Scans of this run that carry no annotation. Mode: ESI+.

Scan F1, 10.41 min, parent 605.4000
605.4023	100
225.0750	36
602.4369	29
233.1262	22
603.4194	21
546.3895	21
490.3117	17
179.0727	15
493.2786	15
545.3804	12

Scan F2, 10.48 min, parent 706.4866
706.4838	100
647.4749	35
646.4588	27
244.1309	26
704.4930	25
704.6269	20
400.2267	20
184.0731	20
135.0479	19
234.1809	18

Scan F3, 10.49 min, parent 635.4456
635.4521	100
633.4318	60
409.1730	18
523.3177	13
521.3105	12
409.2645	11
228.8398	11
261.0908	11
371.2326	10
169.0821	10

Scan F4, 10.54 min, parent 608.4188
608.4241	100
606.3997	58
239.0571	54
605.4077	34
257.0697	29
221.0531	22
444.9514	21
400.1942	20
336.1871	18
406.2533	18

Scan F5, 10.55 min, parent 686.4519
686.4517	100
335.2183	71
519.3696	63
684.4976	55
626.4396	49
190.9039	48
683.3055	45
683.4883	43
520.3698	38
359.2125	31

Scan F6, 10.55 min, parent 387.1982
387.1927	100
341.1833	53
185.8979	24
177.1176	21
135.1192	20
283.1492	20
329.2506	17
175.0786	15
324.3219	15
205.1993	13

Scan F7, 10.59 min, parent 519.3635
519.3632	100
408.2406	31
407.2400	24
517.3968	20
516.3508	19
517.2244	18
517.3594	17
129.0819	16
392.0566	16
516.4200	16

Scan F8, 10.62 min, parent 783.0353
229.1450	100
87.0522	98
200.1232	79
319.2094	74
261.1742	71
783.0399	54
203.1331	50
287.6944	39
258.1599	36
591.2445	36

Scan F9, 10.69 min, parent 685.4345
685.4368	100
117.0958	29
682.6216	26
626.4388	25
482.9829	25
310.3039	21
190.0489	21
309.1400	21
429.2847	21
118.9224	20

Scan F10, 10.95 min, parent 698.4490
200.1231	100
145.0982	70
617.8901	69
357.1439	61
190.0898	57
229.1493	57
265.1758	57
698.4554	57
341.9778	56
490.7456	56

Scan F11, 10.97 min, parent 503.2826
503.2818	100
457.2872	25
501.4219	15
350.3033	13
257.0565	13
229.0716	13
421.3363	13
184.8945	12
219.1893	12
335.3029	12

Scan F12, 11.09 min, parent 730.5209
730.5207	100
728.5023	37
157.1268	30
728.5135	29
727.4612	24
215.1623	23
203.1321	23
195.1493	22
409.2322	21
216.9172	21

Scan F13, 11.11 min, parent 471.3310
471.3323	100
426.2226	21
283.1180	17
373.1930	15
99.0898	14
405.3538	14
469.3638	14
343.2225	14
469.2761	14
142.9518	13

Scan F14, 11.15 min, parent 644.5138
644.5139	100
286.1449	48
463.3234	47
211.0612	46
535.3256	43
336.3446	43
314.6823	33
227.1082	32
618.4150	31
221.1506	31

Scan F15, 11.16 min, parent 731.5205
731.5234	100
618.3957	49
371.2320	43
674.4730	41
107.0958	38
728.4944	35
239.0930	32
281.0938	31
727.4763	30
729.4924	30

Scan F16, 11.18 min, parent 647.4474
647.4433	100
304.1552	31
644.5122	23
286.1412	22
645.5096	20
322.1658	18
276.1637	18
229.0719	16
535.3281	11
536.3426	11

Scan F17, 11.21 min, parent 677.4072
677.4030	100
675.5084	19
635.0106	18
631.3849	17
674.4843	16
286.2737	15
523.2823	15
284.9904	13
176.0694	13
449.2563	12

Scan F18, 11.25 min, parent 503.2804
503.2791	100
457.2715	21
140.0712	16
331.1879	16
443.3296	16
216.9300	15
178.0128	15
80.9559	15
224.0175	14
242.8523	14

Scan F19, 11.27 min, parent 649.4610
649.4622	100
647.4393	89
286.1412	27
213.0785	22
425.2032	15
287.1463	12
304.1498	11
350.1569	11
313.1349	11
472.4239	11

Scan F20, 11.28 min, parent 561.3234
559.5132	100
561.3236	63
559.3829	47
559.5685	18
515.3274	15
87.0519	15
132.9972	14
140.9122	13
205.0454	13
439.8997	13

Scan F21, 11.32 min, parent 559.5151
559.5147	100
557.4572	23
528.3035	18
457.2887	16
462.9880	16
333.2082	16
135.0040	15
488.4223	15
557.4277	15
254.9945	14

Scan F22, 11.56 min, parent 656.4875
656.4866	100
546.3734	32
544.3541	26
545.3592	22
225.0726	20
289.1429	12
208.9009	12
367.2182	10
264.1240	10
541.4579	10

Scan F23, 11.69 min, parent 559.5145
559.5128	100
515.3164	70
557.4412	46
163.0043	45
557.5473	43
87.0504	39
557.4957	36
538.3400	35
225.0368	34
235.1339	32

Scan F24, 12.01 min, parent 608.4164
608.4164	100
606.3851	12
87.0537	11
606.5711	10
200.9643	10
463.3214	9
548.9843	9
149.0778	9
492.6529	9
510.7288	9

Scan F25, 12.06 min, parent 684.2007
429.0864	100
359.0308	77
430.0888	56
239.1008	39
281.0479	36
225.0452	35
356.0673	30
221.0907	30
299.0623	28
431.0836	26

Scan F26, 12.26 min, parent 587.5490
587.5467	100
585.5186	20
184.8904	17
243.8547	16
355.9809	15
396.2837	14
135.0873	13
190.9077	13
218.9293	13
391.0658	13

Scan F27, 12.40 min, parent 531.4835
531.4838	100
226.9540	15
329.2010	14
90.9844	13
210.8880	13
415.2986	13
271.0674	13
529.4695	12
165.0179	12
158.9709	12

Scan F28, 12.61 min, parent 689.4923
689.4906	100
686.4433	35
241.0777	28
426.9888	26
687.5514	26
249.7466	25
160.9751	24
465.2455	24
579.3840	23
469.0908	21

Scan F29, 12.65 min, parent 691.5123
691.5093	100
689.4494	27
255.9460	22
226.9545	20
688.7694	19
689.5006	17
351.0521	17
455.3663	16
221.0034	16
158.9684	15

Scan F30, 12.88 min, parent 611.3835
355.0695	100
356.0666	56
299.0583	39
239.0930	38
609.4761	30
88.1234	22
489.0498	20
87.0538	19
545.0096	19
286.8447	19

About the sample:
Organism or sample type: Mus musculus
Instrument: maXis
Preparation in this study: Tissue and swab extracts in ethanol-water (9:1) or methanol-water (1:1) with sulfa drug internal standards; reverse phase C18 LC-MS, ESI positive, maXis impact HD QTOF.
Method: extraction methanol-water (1:1); C18 positive ESI
Health: healthy
Genotype: specific pathogen free
Sex: female
Extract: methanol-water (1:1)
Project: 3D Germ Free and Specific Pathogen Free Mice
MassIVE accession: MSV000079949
